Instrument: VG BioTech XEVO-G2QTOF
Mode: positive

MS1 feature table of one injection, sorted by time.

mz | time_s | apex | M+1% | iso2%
184.961 | 795 | 2.1e2 | - | -
126.974 | 795 | 1.3e2 | - | -
241.887 | 796 | 1.9e2 | - | -
303.890 | 797 | 1.4e2 | - | -
145.957 | 797 | 1.4e2 | - | -
210.924 | 798 | 1.8e2 | - | -
303.881 | 799 | 2.4e2 | - | -
149.928 | 799 | 1.3e2 | - | -
184.982 | 799 | 4.4e2 | - | -
131.967 | 799 | 2.3e2 | - | -
90.509 | 799 | 1.5e2 | - | -
96.960 | 800 | 5.3e2 | - | -
182.959 | 800 | 2.5e2 | - | -
241.881 | 800 | 1.6e2 | - | -
112.954 | 802 | 1.6e2 | - | -
161.972 | 802 | 1.4e2 | - | -
159.969 | 802 | 4.1e2 | - | -
97.966 | 802 | 2.8e2 | - | -
96.963 | 802 | 2.0e2 | - | -
112.017 | 803 | 2.6e2 | - | -
140.998 | 803 | 1.4e2 | - | -
156.966 | 803 | 4.0e2 | - | -
154.987 | 803 | 2.3e2 | - | -
140.992 | 804 | 1.6e2 | - | -
199.984 | 804 | 2.8e2 | 20 | -
187.957 | 804 | 2.3e2 | - | -
114.970 | 805 | 2.0e2 | - | -
182.963 | 806 | 3.0e2 | - | -
159.965 | 806 | 7.4e2 | - | -
145.929 | 806 | 3.8e2 | - | -
110.016 | 806 | 1.9e2 | - | -
112.955 | 806 | 1.6e2 | - | -
202.949 | 807 | 2.8e2 | - | -
169.972 | 807 | 1.6e2 | - | -
136.948 | 807 | 1.3e2 | - | -
202.954 | 807 | 1.8e2 | - | -
137.965 | 807 | 1.3e2 | - | -
142.961 | 808 | 4.5e2 | - | -
140.951 | 810 | 1.2e2 | - | -
117.934 | 811 | 3.8e2 | - | -
